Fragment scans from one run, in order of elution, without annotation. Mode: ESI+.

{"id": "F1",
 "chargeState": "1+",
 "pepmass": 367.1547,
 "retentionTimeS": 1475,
 "mz_array": [365.1491, 367.1555, 337.1541, 338.1576, 309.1222, 335.1029, 309.1585, 310.1260, 336.1062, 350.1229],
 "intensity_array": [9999, 1496, 1202, 1028, 832, 534, 501, 475, 470, 417]}

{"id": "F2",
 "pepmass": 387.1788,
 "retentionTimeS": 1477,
 "mz_array": [105.0700, 106.0733, 372.1077, 371.0994, 149.0231, 357.0839, 73.0786, 344.1537, 89.0601, 52.0584],
 "intensity_array": [9999, 1160, 881, 749, 503, 497, 393, 333, 329, 301]}

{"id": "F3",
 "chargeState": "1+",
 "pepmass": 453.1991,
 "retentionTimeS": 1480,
 "mz_array": [453.1994, 451.1823, 413.2672, 438.1740, 424.1896, 423.1928, 414.2751, 174.0911, 172.8514, 63.9003],
 "intensity_array": [9999, 1098, 253, 87, 87, 77, 75, 68, 63, 57]}

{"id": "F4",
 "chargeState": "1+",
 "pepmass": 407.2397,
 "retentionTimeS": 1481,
 "mz_array": [407.2403, 405.2238, 393.1811, 269.1365, 391.1276, 75.0443, 107.9666, 375.1350, 239.1201, 348.1946],
 "intensity_array": [9999, 503, 279, 248, 219, 180, 151, 149, 118, 118]}

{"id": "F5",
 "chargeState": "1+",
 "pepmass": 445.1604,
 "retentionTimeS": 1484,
 "mz_array": [229.0970, 445.1599, 174.0914, 230.0999, 201.1023, 89.0598, 199.0867, 200.0700, 411.2281, 311.1390],
 "intensity_array": [9999, 4895, 2106, 1907, 1393, 725, 674, 622, 480, 467]}

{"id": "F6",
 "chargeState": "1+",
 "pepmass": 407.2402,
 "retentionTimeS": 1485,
 "mz_array": [407.2404, 293.1277, 393.1804, 405.7117, 377.1501, 405.2166, 107.9669, 375.1348, 108.0810, 308.3472],
 "intensity_array": [9999, 611, 488, 475, 417, 388, 383, 370, 310, 226]}

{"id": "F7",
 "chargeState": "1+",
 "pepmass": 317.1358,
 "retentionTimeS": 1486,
 "mz_array": [317.1355, 129.0913, 261.9301, 122.0957, 52.0612, 88.0434, 59.9127],
 "intensity_array": [9999, 572, 369, 322, 291, 288, 258]}

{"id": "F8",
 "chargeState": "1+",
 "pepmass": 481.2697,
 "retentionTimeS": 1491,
 "mz_array": [481.2694, 423.2278, 227.1179, 381.1806, 349.1541, 367.1654, 365.1461, 281.1652, 253.1344, 424.2322],
 "intensity_array": [9999, 1058, 847, 721, 679, 388, 324, 305, 299, 295]}

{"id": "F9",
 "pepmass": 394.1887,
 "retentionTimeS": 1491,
 "mz_array": [394.1880, 335.1385, 363.1323, 380.1727, 307.1426, 367.1649, 279.1493, 174.0909, 309.1432, 336.1368],
 "intensity_array": [9999, 8866, 4306, 2895, 2583, 1733, 1640, 1188, 1109, 1067]}

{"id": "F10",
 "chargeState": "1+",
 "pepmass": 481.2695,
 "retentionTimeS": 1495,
 "mz_array": [481.2691, 423.2273, 227.1178, 349.1543, 381.1803, 424.2317, 367.1652, 281.1644, 449.1670, 253.1335],
 "intensity_array": [9999, 1081, 830, 770, 752, 405, 404, 316, 274, 272]}

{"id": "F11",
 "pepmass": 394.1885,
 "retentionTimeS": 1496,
 "mz_array": [394.1882, 335.1387, 363.1321, 380.1724, 377.1493, 307.1442, 279.1494, 367.1652, 174.0911, 309.1424],
 "intensity_array": [9999, 6425, 4450, 2365, 1905, 1744, 1362, 1311, 1053, 989]}

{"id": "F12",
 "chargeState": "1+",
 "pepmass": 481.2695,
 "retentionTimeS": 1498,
 "mz_array": [481.2692, 423.2282, 381.1810, 227.1178, 349.1551, 449.1683, 365.1864, 367.1629, 331.1429, 465.2383],
 "intensity_array": [9999, 1158, 834, 782, 570, 482, 369, 306, 301, 255]}

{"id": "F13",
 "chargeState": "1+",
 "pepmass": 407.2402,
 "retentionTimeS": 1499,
 "mz_array": [407.2405, 75.0443, 107.9670, 405.7108, 375.1348, 206.1178, 275.0817, 80.9482, 335.1767, 275.6964],
 "intensity_array": [9999, 374, 306, 290, 217, 194, 191, 186, 183, 178]}

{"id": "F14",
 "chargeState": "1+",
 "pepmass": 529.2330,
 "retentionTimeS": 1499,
 "mz_array": [529.2334, 105.0336, 497.2104, 267.1134, 379.1664, 174.0909, 339.1681, 413.1866, 385.1945, 455.2003],
 "intensity_array": [9999, 2060, 438, 318, 287, 265, 213, 201, 172, 162]}

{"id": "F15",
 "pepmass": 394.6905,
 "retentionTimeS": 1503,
 "mz_array": [394.6898, 393.1830, 380.1732, 363.1302, 75.0443, 309.1425, 279.1500, 381.1794, 377.1520, 335.1398],
 "intensity_array": [9999, 5826, 3960, 3482, 2276, 2083, 1932, 1828, 1405, 1389]}

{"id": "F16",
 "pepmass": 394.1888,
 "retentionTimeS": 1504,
 "mz_array": [394.1883, 380.1723, 363.1304, 309.1415, 75.0443, 279.1479, 293.1285, 212.0946, 251.1184, 335.1411],
 "intensity_array": [9999, 1979, 1716, 1499, 1005, 900, 672, 651, 647, 613]}

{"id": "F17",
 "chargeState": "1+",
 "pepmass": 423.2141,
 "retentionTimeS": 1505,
 "mz_array": [423.2145, 240.2327, 174.0907, 89.0597, 80.9482, 405.1807, 212.2302, 241.2364, 353.8970, 90.9766],
 "intensity_array": [9999, 2756, 1129, 759, 757, 672, 560, 510, 492, 476]}

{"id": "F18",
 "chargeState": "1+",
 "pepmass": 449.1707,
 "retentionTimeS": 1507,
 "mz_array": [333.1228, 449.1691, 334.1260, 417.1443, 74.0967, 277.1331, 411.2271, 305.1284, 335.1275, 80.9478],
 "intensity_array": [9999, 5414, 2817, 895, 504, 482, 430, 381, 257, 245]}

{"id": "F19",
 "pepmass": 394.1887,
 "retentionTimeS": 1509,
 "mz_array": [376.2590, 377.2621, 394.1884, 302.1854, 57.0703, 378.2648, 209.1279, 293.1830, 292.2013, 380.1725],
 "intensity_array": [9999, 2939, 2137, 990, 580, 497, 476, 466, 421, 359]}

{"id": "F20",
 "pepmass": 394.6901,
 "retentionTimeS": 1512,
 "mz_array": [376.2592, 377.2622, 302.1862, 57.0703, 293.1839, 209.1281, 292.2019, 378.2639, 394.6908, 353.1469],
 "intensity_array": [9999, 2839, 1027, 717, 511, 490, 415, 413, 413, 347]}

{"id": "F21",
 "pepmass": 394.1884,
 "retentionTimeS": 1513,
 "mz_array": [376.2592, 377.2622, 302.1860, 394.1884, 57.0703, 378.2653, 293.1843, 292.2017, 209.1284, 353.1473],
 "intensity_array": [9999, 2912, 1019, 765, 635, 514, 484, 462, 431, 344]}

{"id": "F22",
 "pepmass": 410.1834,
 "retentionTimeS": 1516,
 "mz_array": [379.1651, 380.1680, 410.1799, 363.1327, 364.1384, 408.2432, 349.1167, 335.1357, 381.1762, 350.1223],
 "intensity_array": [9999, 3298, 1913, 1131, 534, 527, 453, 276, 223, 213]}

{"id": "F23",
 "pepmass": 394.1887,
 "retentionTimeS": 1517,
 "mz_array": [376.2592, 377.2623, 394.1886, 302.1863, 381.1801, 57.0703, 292.2017, 380.1719, 349.1541, 209.1286],
 "intensity_array": [9999, 2807, 2795, 868, 727, 644, 526, 500, 478, 453]}

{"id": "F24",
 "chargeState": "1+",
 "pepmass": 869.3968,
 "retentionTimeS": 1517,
 "mz_array": [409.2119, 869.3960, 410.2154, 239.1177, 837.3708, 349.1540, 381.1786, 393.1813, 240.1235, 838.3719],
 "intensity_array": [9999, 7553, 2519, 2346, 2119, 1239, 1167, 1126, 1092, 970]}

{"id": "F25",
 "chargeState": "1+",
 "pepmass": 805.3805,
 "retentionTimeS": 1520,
 "mz_array": [377.1493, 409.1751, 397.2121, 378.1527, 379.1640, 361.1174, 410.1788, 398.2162, 362.1226, 805.3692],
 "intensity_array": [9999, 6210, 3420, 2651, 2602, 2477, 1622, 1045, 1010, 494]}

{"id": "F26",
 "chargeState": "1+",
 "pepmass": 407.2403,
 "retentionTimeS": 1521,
 "mz_array": [407.2405, 376.2598, 405.7093, 309.1679, 206.1169, 335.1360, 82.9452, 75.0445, 375.1318, 182.2071],
 "intensity_array": [9999, 617, 433, 386, 308, 279, 258, 256, 256, 253]}

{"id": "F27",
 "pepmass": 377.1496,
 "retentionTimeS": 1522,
 "mz_array": [377.1492, 57.0703, 362.1249, 302.1857, 209.1278, 292.2009, 363.1296, 347.1016, 293.1860, 275.1754],
 "intensity_array": [9999, 2543, 1870, 1447, 1132, 928, 808, 714, 698, 652]}

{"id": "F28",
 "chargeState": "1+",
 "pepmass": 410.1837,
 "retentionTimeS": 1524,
 "mz_array": [379.1649, 380.1682, 410.1804, 363.1335, 364.1383, 349.1171, 188.0705, 350.1233, 408.2434],
 "intensity_array": [9999, 2817, 1935, 992, 537, 446, 434, 265, 239]}

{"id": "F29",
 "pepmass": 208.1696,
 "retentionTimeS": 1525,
 "mz_array": [84.9599, 143.9966, 208.1694, 102.9703, 125.9861, 162.0072, 120.9808, 167.0128],
 "intensity_array": [9999, 3933, 2912, 1983, 1146, 963, 726, 252]}

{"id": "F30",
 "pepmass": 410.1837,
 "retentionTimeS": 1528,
 "mz_array": [379.1649, 380.1682, 410.1786, 363.1334, 188.0708, 408.2437, 364.1376, 349.1165, 393.1805, 381.1750],
 "intensity_array": [9999, 3335, 2649, 1165, 975, 702, 597, 543, 377, 370]}

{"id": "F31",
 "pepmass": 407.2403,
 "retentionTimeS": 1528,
 "mz_array": [407.2407, 376.2581, 309.1669, 348.1898, 325.1634, 405.7115, 335.1364, 107.9675, 405.2155, 75.0444],
 "intensity_array": [9999, 298, 283, 252, 243, 216, 192, 185, 185, 178]}

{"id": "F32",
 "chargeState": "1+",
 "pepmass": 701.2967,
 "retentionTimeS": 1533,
 "mz_array": [701.2966, 669.2701, 393.1803, 670.2731, 307.1061, 379.1652, 654.2454, 394.1847, 653.2396, 292.1202],
 "intensity_array": [9999, 6288, 4389, 2978, 2438, 1804, 1538, 1420, 1207, 799]}

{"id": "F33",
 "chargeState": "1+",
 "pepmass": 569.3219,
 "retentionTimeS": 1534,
 "mz_array": [569.3218, 469.2328, 299.1392, 193.0492, 470.2374, 399.2281, 453.2022, 553.2915, 300.1418, 381.1817],
 "intensity_array": [9999, 1442, 1138, 486, 338, 337, 329, 239, 214, 210]}

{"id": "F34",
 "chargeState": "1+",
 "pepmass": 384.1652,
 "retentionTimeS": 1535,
 "mz_array": [207.0650, 163.0388, 208.0685, 111.0442, 174.0914, 187.0967, 115.0754],
 "intensity_array": [9999, 1548, 1362, 378, 350, 308, 284]}

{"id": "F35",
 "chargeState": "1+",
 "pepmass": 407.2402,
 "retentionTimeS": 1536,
 "mz_array": [407.2409, 405.7125, 349.1177, 377.1148, 107.9669, 405.2103, 348.1117, 199.0865, 155.0719, 347.1892],
 "intensity_array": [9999, 957, 895, 781, 560, 551, 537, 451, 359, 352]}

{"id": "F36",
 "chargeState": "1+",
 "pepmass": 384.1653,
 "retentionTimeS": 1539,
 "mz_array": [207.0650, 163.0388, 208.0684, 144.0807, 305.1276, 111.0442, 281.1288, 365.1483, 351.1324, 115.0756],
 "intensity_array": [9999, 1691, 1257, 575, 351, 349, 325, 278, 272, 262]}

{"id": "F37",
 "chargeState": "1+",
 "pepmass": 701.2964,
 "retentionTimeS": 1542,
 "mz_array": [701.2965, 669.2712, 393.1805, 670.2729, 379.1647, 307.1064, 394.1825, 654.2400, 653.2382, 640.2328],
 "intensity_array": [9999, 7162, 4609, 3645, 2395, 1922, 1719, 1416, 1385, 817]}

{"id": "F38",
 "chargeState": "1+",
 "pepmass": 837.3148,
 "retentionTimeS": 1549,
 "mz_array": [837.3147, 155.0702, 455.1885, 193.0490, 621.2162, 493.1682, 281.1007, 780.5901, 603.2152, 645.9930],
 "intensity_array": [9999, 1910, 1088, 893, 699, 644, 529, 471, 446, 424]}

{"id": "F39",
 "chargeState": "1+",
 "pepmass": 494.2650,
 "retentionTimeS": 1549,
 "mz_array": [494.2648, 325.1544, 385.1755, 339.1703, 326.1576, 386.1784, 353.1506, 340.1726, 412.1859, 366.1822],
 "intensity_array": [9999, 8944, 7455, 6264, 1859, 1795, 1794, 1787, 1686, 1459]}

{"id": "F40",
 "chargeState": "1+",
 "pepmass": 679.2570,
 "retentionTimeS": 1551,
 "mz_array": [679.2557, 155.0706, 193.0501, 281.1011, 493.1667, 419.1287, 425.1747, 519.1827, 283.1153, 173.0811],
 "intensity_array": [9999, 1012, 882, 862, 767, 729, 712, 592, 556, 435]}

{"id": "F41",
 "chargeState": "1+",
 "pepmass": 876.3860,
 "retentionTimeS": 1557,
 "mz_array": [155.0701, 173.0809, 193.0494, 217.1068, 111.0439, 409.1489, 237.0756, 841.3424, 625.2498, 453.1738],
 "intensity_array": [9999, 4497, 3991, 2510, 2491, 2201, 1964, 1883, 1756, 1460]}

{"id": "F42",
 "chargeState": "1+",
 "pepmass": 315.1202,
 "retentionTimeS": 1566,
 "mz_array": [315.1202, 245.0792, 89.0598],
 "intensity_array": [9999, 657, 235]}

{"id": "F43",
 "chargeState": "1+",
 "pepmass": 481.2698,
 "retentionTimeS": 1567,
 "mz_array": [481.2694, 409.2120, 227.1179, 465.2382, 281.1648, 410.2154, 311.1755, 466.2427, 365.2225, 393.1813],
 "intensity_array": [9999, 1300, 918, 677, 507, 364, 356, 355, 225, 216]}

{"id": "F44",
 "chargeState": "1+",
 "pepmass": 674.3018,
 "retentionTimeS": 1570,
 "mz_array": [207.0652, 155.0701, 163.0386, 389.1806, 423.1641, 217.1069, 639.2664, 111.0441, 173.0809, 208.0687],
 "intensity_array": [9999, 8129, 5229, 3703, 2551, 2156, 1910, 1791, 1703, 1512]}

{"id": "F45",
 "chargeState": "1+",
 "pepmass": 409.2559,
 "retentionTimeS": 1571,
 "mz_array": [409.2559, 379.1655, 393.1402, 295.1518, 107.9668, 193.0497, 336.1484, 75.0442, 335.1386, 174.0907],
 "intensity_array": [9999, 629, 343, 273, 254, 248, 233, 228, 206, 173]}

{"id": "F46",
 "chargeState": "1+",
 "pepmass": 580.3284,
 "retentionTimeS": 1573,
 "mz_array": [580.3287, 448.2495, 289.1333, 504.3117, 449.2533, 505.3155, 421.2388, 273.1389, 193.0501, 204.1136],
 "intensity_array": [9999, 5898, 2218, 2184, 1819, 1059, 969, 846, 612, 482]}

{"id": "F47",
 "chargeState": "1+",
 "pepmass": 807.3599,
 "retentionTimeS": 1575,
 "mz_array": [229.0970, 807.3597, 174.0913, 201.1024, 230.1005, 559.2410, 560.2457, 199.0868, 381.1794, 515.2516],
 "intensity_array": [9999, 4819, 1130, 1092, 1036, 705, 604, 561, 530, 519]}

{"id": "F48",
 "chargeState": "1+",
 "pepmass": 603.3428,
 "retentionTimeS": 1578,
 "mz_array": [603.3433, 381.1803, 349.1549, 227.1186, 365.1865, 331.1449, 367.1653, 350.1569, 395.1951, 335.1385],
 "intensity_array": [9999, 1466, 1138, 712, 695, 556, 533, 429, 408, 404]}

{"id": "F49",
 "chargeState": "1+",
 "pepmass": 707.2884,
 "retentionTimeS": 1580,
 "mz_array": [707.2873, 449.1421, 491.1866, 237.0763, 475.1593, 155.0710, 193.0493, 450.1446, 497.2354, 492.1891],
 "intensity_array": [9999, 1463, 798, 652, 649, 602, 520, 490, 472, 303]}

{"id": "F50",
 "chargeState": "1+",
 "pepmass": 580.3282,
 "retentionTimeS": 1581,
 "mz_array": [580.3287, 448.2487, 289.1334, 504.3118, 449.2519, 421.2400, 273.1384, 505.3134, 204.1139, 548.3032],
 "intensity_array": [9999, 5219, 2364, 2315, 1714, 947, 927, 849, 722, 446]}

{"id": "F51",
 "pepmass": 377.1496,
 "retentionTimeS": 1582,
 "mz_array": [377.1491, 362.1258, 347.1031, 361.1155, 363.1306, 375.1737, 57.0703, 302.1870, 209.1288, 348.1089],
 "intensity_array": [9999, 2213, 691, 471, 412, 375, 320, 305, 300, 295]}

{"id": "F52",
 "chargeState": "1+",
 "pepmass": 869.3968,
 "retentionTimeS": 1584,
 "mz_array": [869.3958, 409.2120, 837.3696, 381.1804, 239.1176, 838.3732, 349.1540, 367.1633, 365.1871, 410.2147],
 "intensity_array": [9999, 4653, 4033, 3545, 3313, 2507, 2389, 1648, 1376, 1293]}

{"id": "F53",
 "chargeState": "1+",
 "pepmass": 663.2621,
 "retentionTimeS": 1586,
 "mz_array": [663.2615, 237.0755, 453.2072, 193.0496, 281.1023, 409.1841, 279.1244, 173.0802, 155.0701, 510.1397],
 "intensity_array": [9999, 1384, 807, 542, 456, 327, 302, 289, 237, 191]}

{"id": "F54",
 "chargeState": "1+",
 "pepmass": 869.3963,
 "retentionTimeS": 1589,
 "mz_array": [869.3964, 837.3694, 409.2118, 381.1796, 239.1174, 349.1548, 838.3710, 365.1874, 395.1971, 240.1250],
 "intensity_array": [9999, 4296, 3979, 2981, 2839, 2379, 2179, 1019, 972, 865]}

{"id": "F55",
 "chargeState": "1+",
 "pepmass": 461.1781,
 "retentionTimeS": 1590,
 "mz_array": [461.1779, 279.1224, 193.0493, 280.1258, 187.0959, 119.0856, 209.0775, 201.0734, 275.0910, 427.1731],
 "intensity_array": [9999, 2467, 544, 399, 333, 267, 263, 235, 228, 213]}

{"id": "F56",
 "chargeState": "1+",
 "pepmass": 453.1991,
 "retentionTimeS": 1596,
 "mz_array": [453.1964, 420.2070, 289.1333, 421.2103, 273.1382, 335.1378, 290.1357, 336.1419, 451.1811, 413.2643],
 "intensity_array": [9999, 8114, 4543, 2990, 1518, 1354, 1188, 857, 632, 509]}

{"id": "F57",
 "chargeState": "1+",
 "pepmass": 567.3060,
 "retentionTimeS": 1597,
 "mz_array": [567.3062, 297.1596, 298.1628, 267.1126, 397.2122, 75.0443, 268.1158, 311.1754, 281.1288, 282.1360],
 "intensity_array": [9999, 8432, 2163, 1863, 586, 571, 549, 412, 385, 354]}

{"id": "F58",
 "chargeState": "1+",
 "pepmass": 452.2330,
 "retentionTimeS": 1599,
 "mz_array": [420.2070, 452.2333, 289.1332, 421.2100, 273.1385, 290.1357, 335.1388, 316.1448, 274.1423, 422.2146],
 "intensity_array": [9999, 8124, 5224, 3745, 1540, 1180, 573, 493, 432, 293]}

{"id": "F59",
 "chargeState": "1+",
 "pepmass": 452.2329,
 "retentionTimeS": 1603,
 "mz_array": [420.2069, 452.2329, 289.1332, 421.2101, 273.1384, 290.1368, 316.1435, 105.0701, 274.1419, 422.2130],
 "intensity_array": [9999, 8749, 5590, 3691, 1561, 1119, 642, 437, 396, 342]}

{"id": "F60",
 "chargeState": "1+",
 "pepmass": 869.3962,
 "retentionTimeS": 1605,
 "mz_array": [869.3970, 409.2119, 239.1178, 381.1807, 349.1553, 837.3691, 410.2159, 395.1967, 367.1656, 240.1243],
 "intensity_array": [9999, 3591, 2448, 2268, 1733, 1616, 1122, 1031, 1019, 986]}

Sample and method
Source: Mitragyna speciosa
Mass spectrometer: Q Exactive Plus
Run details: material: leaf; method: positive mode, Q Exactive Plus; strain: red vein
Dataset: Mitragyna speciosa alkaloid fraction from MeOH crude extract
